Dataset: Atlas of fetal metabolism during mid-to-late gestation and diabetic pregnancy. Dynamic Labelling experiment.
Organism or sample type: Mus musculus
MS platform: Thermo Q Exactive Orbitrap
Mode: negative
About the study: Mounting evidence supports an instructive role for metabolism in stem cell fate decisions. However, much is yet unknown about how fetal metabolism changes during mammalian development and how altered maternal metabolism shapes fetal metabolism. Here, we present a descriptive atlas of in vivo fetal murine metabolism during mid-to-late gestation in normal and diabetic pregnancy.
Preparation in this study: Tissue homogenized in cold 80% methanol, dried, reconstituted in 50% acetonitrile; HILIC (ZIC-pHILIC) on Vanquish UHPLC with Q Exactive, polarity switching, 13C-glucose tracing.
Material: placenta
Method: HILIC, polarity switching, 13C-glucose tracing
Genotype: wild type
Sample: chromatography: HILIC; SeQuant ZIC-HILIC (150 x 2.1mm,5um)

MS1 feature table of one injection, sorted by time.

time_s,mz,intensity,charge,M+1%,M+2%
311,327.1281,2.2e4,-,-,-
311,309.8711,2.2e4,-,-,-
311,175.0605,2.1e4,-,-,-
311,264.0590,2.1e4,-,-,-
311,290.9390,1.9e4,-,-,-
311,375.8422,1.8e4,-,-,-
311,293.8974,1.7e4,-,-,-
311,278.0874,1.6e4,-,-,-
311,409.9290,1.5e4,-,-,-
311,328.8477,1.5e4,-,-,-
311,97.0279,1.5e4,-,-,-
311,326.0995,1.1e4,-,-,-
314,139.0417,1.9e5,-,-,-
314,178.9324,5.7e4,-,-,-
314,137.0350,5.2e4,-,-,-
314,127.0385,3.4e4,-,-,-
314,455.0955,2.6e4,-,-,-
314,201.0155,2.3e4,-,-,-
314,262.8767,2.3e4,-,-,-
314,344.8216,2.2e4,-,-,-
314,391.8167,2.2e4,-,-,-
314,341.1449,2.2e4,-,-,-
314,504.7537,2.1e4,-,-,-
314,337.1602,2.0e4,-,-,-
314,280.0328,2.0e4,-,-,-
314,488.7796,1.7e4,-,-,-
314,140.0337,1.6e4,-,-,-
314,254.0882,1.5e4,-,-,-
314,126.9034,1.4e4,-,-,-
314,224.0816,1.1e4,-,-,-
314,145.9819,1.1e4,-,-,-
314,125.8987,1.1e4,-,-,-
314,96.9585,9.9e3,-,-,-
317,260.8785,1.7e5,-,-,-
317,342.8236,1.2e5,-,-,-
317,265.0430,6.7e4,-,-,-
317,183.0397,3.2e4,-,-,-
317,199.0364,2.5e4,-,-,-
317,216.0266,2.3e4,-,-,-
317,202.1181,2.3e4,-,-,-
317,229.0470,2.0e4,-,-,-
317,283.0674,1.9e4,-,-,-
317,570.7249,1.6e4,-,-,-
317,320.8420,1.5e4,-,-,-
317,321.0092,1.5e4,-,-,-
317,400.7885,1.4e4,-,-,-
317,287.9914,1.2e4,-,-,-
317,162.9060,1.2e4,-,-,-
317,122.0337,1.2e4,-,-,-
317,466.7594,1.1e4,-,-,-
321,784.1466,1.9e5,1,30,-
321,133.0125,6.6e4,-,-,-
321,398.7899,5.6e4,-,-,-
321,281.0168,5.2e4,-,-,-
321,464.7611,4.8e4,-,-,-
321,269.8789,4.4e4,-,-,-
321,255.0872,4.0e4,-,-,-
321,285.8527,3.6e4,-,-,-
321,528.0511,2.8e4,-,-,-
321,186.1119,2.7e4,-,-,-
321,124.0500,2.1e4,-,-,-
321,278.8509,2.1e4,-,-,-
321,520.7274,1.9e4,-,-,-
321,325.8449,1.8e4,-,-,-
321,273.0275,1.7e4,-,-,-
321,266.0095,1.6e4,-,-,-
321,407.7902,1.6e4,-,-,-
321,586.6991,1.4e4,-,-,-
321,343.9571,1.2e4,-,-,-
321,169.0853,1.1e4,-,-,-
324,276.8523,1.3e5,-,-,-
324,103.0021,8.0e4,-,-,-
324,272.9427,7.9e4,-,-,-
324,300.0076,7.4e4,-,-,-
324,302.0053,7.4e4,-,-,-
324,270.9447,7.3e4,-,-,-
324,358.7976,7.1e4,-,-,-
324,163.0232,6.3e4,-,-,-
324,254.9320,6.2e4,-,-,-
324,142.9156,5.4e4,-,-,-
324,114.0181,4.9e4,-,-,-
324,292.8264,4.3e4,-,-,-
324,414.7638,3.3e4,-,-,-
324,480.7352,3.2e4,-,-,-
324,258.1810,2.7e4,-,-,-
324,360.7957,2.0e4,-,-,-
324,178.8138,1.8e4,-,-,-
324,194.9066,1.7e4,-,-,-
324,144.0550,1.1e4,-,-,-
328,150.0405,2.0e5,-,-,-
328,128.0701,1.4e5,-,-,-
328,277.0850,1.1e5,-,-,-
328,214.1071,4.0e4,-,-,-
328,339.9588,4.0e4,-,-,-
328,187.9963,2.4e4,-,-,-
328,334.8108,2.3e4,-,-,-
328,165.0754,2.3e4,-,-,-
328,172.0226,2.1e4,-,-,-
328,231.0197,1.8e4,-,-,-
328,162.9460,1.5e4,-,-,-
328,168.0802,1.5e4,-,-,-
328,203.9068,1.4e4,-,-,-
328,118.9621,1.4e4,-,-,-
331,258.0137,9.9e4,-,-,-
331,273.9879,5.6e4,-,-,-
331,124.9864,5.2e4,-,-,-
331,348.0853,5.0e4,-,-,-
331,278.8444,4.4e4,-,-,-
331,143.0446,4.2e4,-,-,-
331,174.1120,3.9e4,-,-,-
331,233.0764,3.5e4,-,-,-
331,391.1527,3.4e4,-,-,-
331,306.0751,2.6e4,-,-,-
331,96.9833,1.6e4,-,-,-
334,256.0581,2.1e5,1,12,32
334,163.0384,1.9e5,-,-,-
334,174.0392,1.9e5,1,8,-
334,238.0238,1.6e5,-,-,-
334,255.9951,1.3e5,-,-,-
334,164.0371,1.3e5,-,-,-
334,119.0486,9.3e4,-,-,-
334,194.0667,6.2e4,-,-,-
334,226.0376,6.2e4,-,-,-
334,269.0534,3.9e4,-,-,-
334,244.9681,3.1e4,-,-,-
334,107.0487,2.9e4,-,-,-
334,196.8985,2.8e4,-,-,-
334,299.0616,2.3e4,-,-,-
334,378.1031,2.1e4,-,-,-
334,116.9623,1.3e4,-,-,-
337,189.0014,2.1e5,-,-,-
337,187.1072,1.9e5,-,-,-
337,154.0162,9.4e4,-,-,-
337,245.1128,8.3e4,-,-,-
337,135.0433,4.9e4,-,-,-
337,262.9342,3.9e4,-,-,-
337,260.9420,3.8e4,-,-,-
337,211.0821,3.7e4,-,-,-
337,152.9941,3.0e4,-,-,-
337,304.0324,2.9e4,-,-,-
337,232.0925,1.7e4,-,-,-
337,161.0552,1.4e4,-,-,-
341,191.0545,1.4e5,-,-,-
341,240.9521,1.2e5,-,-,-
341,166.0117,7.3e4,-,-,-
341,226.9754,7.3e4,-,-,-
341,156.9060,6.2e4,-,-,-
341,172.9841,5.9e4,-,-,-
341,178.0704,4.8e4,-,-,-
341,134.8634,4.7e4,-,-,-
341,135.0325,4.5e4,-,-,-
341,159.0758,4.2e4,-,-,-
341,165.0038,4.1e4,-,-,-
341,248.9559,3.6e4,-,-,-
341,157.0101,2.7e4,-,-,-
341,206.9735,2.6e4,-,-,-
341,220.9914,2.5e4,-,-,-
341,241.9824,1.7e4,-,-,-
344,96.9682,2.1e5,-,-,-
344,92.9312,2.1e5,-,-,-
344,113.9502,2.0e5,-,-,-
344,248.0527,1.7e5,-,-,-
344,117.0177,1.6e5,-,-,-
344,192.9869,1.5e5,-,-,-
344,318.0594,1.3e5,-,-,-
344,226.0110,1.2e5,-,-,-
344,208.9610,9.6e4,-,-,-
344,98.9653,9.0e4,-,-,-
344,74.9604,8.5e4,-,-,-
344,136.8900,7.3e4,-,-,-
344,164.0701,6.7e4,-,-,-
344,115.9471,6.3e4,-,-,-
344,239.9854,5.8e4,-,-,-
344,112.9864,5.5e4,-,-,-
344,230.8387,5.4e4,-,-,-
344,194.9841,4.9e4,-,-,-
344,191.0658,4.9e4,-,-,-
344,228.0077,4.6e4,-,-,-
344,356.0150,4.1e4,-,-,-
344,248.8099,3.2e4,-,-,-
344,417.1779,3.0e4,-,-,-
344,201.1230,3.0e4,-,-,-
344,161.0074,2.8e4,-,-,-
344,144.0285,2.4e4,-,-,-
344,136.8615,2.4e4,-,-,-
344,269.2110,1.7e4,-,-,-
344,100.0025,1.7e4,-,-,-
344,297.2420,1.6e4,-,-,-
347,134.9240,2.0e5,-,-,-
347,102.0181,1.5e5,-,-,-
347,267.0727,1.1e5,-,-,-
347,172.8799,1.1e5,-,-,-
347,132.8662,8.8e4,-,-,-
347,187.0362,7.5e4,-,-,-
347,131.0446,6.4e4,-,-,-
347,146.0442,5.8e4,-,-,-
347,142.0493,4.9e4,-,-,-
347,232.8358,4.8e4,-,-,-
347,246.8128,4.7e4,-,-,-
347,332.1237,4.5e4,-,-,-
347,174.8772,4.4e4,-,-,-
347,118.9502,3.6e4,-,-,-
347,172.0131,3.6e4,-,-,-
347,267.0238,3.1e4,-,-,-
347,470.2233,2.6e4,-,-,-
347,158.9031,2.4e4,-,-,-
347,115.0510,2.1e4,-,-,-
347,148.9509,2.0e4,-,-,-
350,310.7923,1.5e5,-,-,-
350,282.9978,1.4e5,-,-,-
350,320.0387,1.3e5,-,-,-
350,228.8465,9.2e4,-,-,-
350,212.8726,7.2e4,-,-,-
353,260.8785,1.9e5,-,-,-
353,414.7638,1.3e5,-,-,-
353,342.8236,1.1e5,-,-,-
353,214.0108,1.0e5,-,-,-
353,496.7091,9.2e4,-,-,-
353,194.9066,6.6e4,-,-,-
353,398.7898,6.5e4,-,-,-
353,140.9380,5.9e4,-,-,-
353,161.9557,5.3e4,-,-,-
353,178.9324,4.7e4,-,-,-
353,287.8508,3.2e4,-,-,-
357,211.0475,1.8e5,-,-,-
357,278.8504,1.0e5,-,-,-
357,360.7956,8.7e4,-,-,-
357,222.0192,7.5e4,-,-,-
357,320.8418,6.3e4,-,-,-
357,357.7927,5.5e4,-,-,-
357,512.6827,5.5e4,-,-,-
357,144.0649,5.4e4,-,-,-
357,341.8186,5.2e4,-,-,-
357,203.9068,4.7e4,-,-,-
357,303.8246,4.6e4,-,-,-
357,258.0277,3.9e4,-,-,-
357,357.1400,2.6e4,-,-,-
360,209.0287,1.1e5,-,-,-
360,193.0703,1.1e5,-,-,-
360,131.0810,9.5e4,-,-,-
360,416.8391,9.0e4,-,-,-
360,138.0180,5.3e4,-,-,-
360,234.0606,5.3e4,-,-,-
360,185.0109,4.6e4,-,-,-
360,320.0904,3.9e4,-,-,-
360,72.9916,3.1e4,-,-,-
363,242.0325,9.1e4,-,-,-
363,287.9281,7.8e4,-,-,-
363,498.7846,5.9e4,-,-,-
363,330.0594,5.0e4,-,-,-
363,206.0290,4.8e4,-,-,-
363,322.9173,4.6e4,-,-,-
363,161.0551,4.4e4,-,-,-
363,332.8572,4.0e4,-,-,-
363,400.8652,3.7e4,-,-,-
363,262.9155,3.6e4,-,-,-
363,460.8286,3.1e4,-,-,-
365,240.9718,2.2e5,-,-,-
365,195.0568,2.0e5,-,-,-
365,340.9664,1.8e5,-,-,-
365,362.9484,1.7e5,-,-,-
365,222.9610,1.6e5,-,-,-
365,97.0255,1.3e5,-,-,-
365,181.0466,1.3e5,-,-,-
365,303.9019,8.9e4,-,-,-
365,178.9711,8.8e4,-,-,-
365,150.0155,8.7e4,-,-,-
365,240.9334,8.4e4,-,-,-
365,198.1094,8.3e4,-,-,-
365,327.1580,7.9e4,-,-,-
365,344.8989,7.9e4,-,-,-
365,123.0047,7.8e4,-,-,-
365,281.0034,7.6e4,-,-,-
365,280.1026,7.0e4,-,-,-
365,254.8704,6.8e4,-,-,-
365,362.8707,6.1e4,-,-,-
365,380.0113,5.6e4,-,-,-
365,340.8888,5.3e4,-,-,-
365,262.9540,5.3e4,-,-,-
365,296.8998,5.2e4,-,-,-
365,418.9149,5.0e4,-,-,-
365,434.8882,4.3e4,-,-,-
365,324.9927,4.1e4,-,-,-
365,160.0599,3.3e4,-,-,-
368,544.3059,2.1e5,1,29,-
368,395.9852,2.0e5,-,-,-
368,130.0493,1.9e5,-,-,-
368,203.1022,1.9e5,-,-,-
368,469.2012,1.9e5,-,-,-
368,185.0052,1.9e5,-,-,-
368,358.0296,1.8e5,-,-,-
368,165.9895,1.7e5,-,-,-
368,362.0840,1.7e5,-,-,-
368,239.0313,1.7e5,-,-,-
368,119.0333,1.5e5,-,-,-
368,481.1781,1.5e5,-,-,-
368,296.9770,1.5e5,-,-,-
368,204.0863,1.4e5,-,-,-
368,285.5351,1.4e5,-,-,-
368,220.0811,1.4e5,-,-,-
368,498.0164,1.4e5,-,-,-
368,183.0258,1.4e5,-,-,-
368,460.0607,1.4e5,-,-,-
368,206.1018,1.3e5,-,-,-
368,144.9738,1.3e5,-,-,-
368,320.0736,1.2e5,-,-,-
368,376.9427,1.1e5,-,-,-
368,457.9852,1.1e5,-,-,-
368,112.9994,1.1e5,-,-,-
368,521.2090,1.1e5,-,-,-
368,100.0388,1.0e5,-,-,-
368,432.8129,1.0e5,-,-,-
368,507.1570,1.0e5,-,-,-
368,351.9956,9.9e4,-,-,-
368,398.0604,9.5e4,-,-,-
368,223.0574,9.4e4,-,-,-
368,153.0306,9.3e4,-,-,-
368,423.2329,9.2e4,-,-,-
368,214.0838,8.8e4,-,-,-
368,311.1068,8.6e4,-,-,-
368,380.9200,8.2e4,-,-,-
368,421.2535,8.1e4,-,-,-
368,438.8470,8.0e4,-,-,-
368,517.1543,7.9e4,-,-,-
368,136.0154,7.7e4,-,-,-
368,330.0790,7.6e4,-,-,-
368,372.9923,7.5e4,-,-,-
368,328.0425,7.4e4,-,-,-
368,282.0137,7.3e4,-,-,-
368,300.1192,7.0e4,-,-,-
368,236.9558,6.7e4,-,-,-
368,495.9409,6.6e4,-,-,-
368,237.0996,6.5e4,-,-,-
368,478.8776,6.4e4,-,-,-
368,383.2013,6.0e4,-,-,-
368,258.9441,6.0e4,-,-,-
368,402.1148,5.9e4,-,-,-
368,514.7582,5.7e4,-,-,-
368,210.8806,5.3e4,-,-,-
368,516.8332,5.3e4,-,-,-
368,338.8135,5.3e4,-,-,-
368,519.1341,5.1e4,-,-,-
368,336.0220,5.1e4,-,-,-
368,462.0402,5.1e4,-,-,-
368,302.9333,5.0e4,-,-,-
368,292.9225,4.9e4,-,-,-
368,574.0830,4.7e4,-,-,-
368,266.0094,4.7e4,-,-,-
368,597.9723,4.6e4,-,-,-
368,219.8806,4.1e4,-,-,-
368,298.9564,4.0e4,-,-,-
368,174.9999,3.7e4,-,-,-
368,521.1130,3.5e4,-,-,-
371,339.1391,1.8e5,-,-,-
371,116.0337,1.3e5,-,-,-
371,309.0925,1.0e5,-,-,-
371,381.2222,1.0e5,-,-,-
371,540.3473,8.6e4,-,-,-
371,181.9845,7.7e4,-,-,-
371,178.0261,6.3e4,-,-,-
371,101.0256,4.7e4,-,-,-
371,161.0439,4.1e4,-,-,-
371,141.9531,3.9e4,-,-,-
374,319.9599,2.1e5,-,-,-
374,471.0668,2.0e5,-,-,-
374,385.9312,2.0e5,-,-,-
374,283.0178,1.8e5,-,-,-
374,293.9176,1.8e5,-,-,-
374,310.0765,1.3e5,-,-,-
374,272.0876,1.2e5,-,-,-
374,197.0317,1.1e5,-,-,-
377,318.9758,1.8e5,-,-,-
377,124.0249,1.7e5,-,-,-
377,421.0437,1.7e5,-,-,-
377,246.0404,1.6e5,-,-,-
377,207.9880,1.2e5,-,-,-
377,123.9005,6.3e4,-,-,-
380,386.9328,1.9e5,-,-,-
380,361.0906,1.6e5,-,-,-
380,584.0137,1.4e5,-,-,-
380,329.0234,1.4e5,-,-,-
380,520.9990,1.3e5,-,-,-
380,121.9902,1.3e5,-,-,-
380,93.9710,1.3e5,-,-,-
380,128.0058,1.2e5,-,-,-
380,197.9828,1.0e5,-,-,-
380,162.9561,8.3e4,-,-,-
380,114.9345,8.2e4,-,-,-
380,204.9673,7.1e4,-,-,-
380,84.0075,3.7e4,-,-,-
382,259.9736,1.9e5,-,-,-
382,482.8521,1.9e5,-,-,-
382,298.0223,1.7e5,-,-,-
382,188.9726,1.6e5,-,-,-
382,80.9636,1.4e5,-,-,-
382,263.9549,1.3e5,-,-,-
382,546.8256,1.3e5,-,-,-
382,189.0864,1.3e5,-,-,-
382,303.9087,7.3e4,-,-,-
382,112.0389,4.5e4,-,-,-
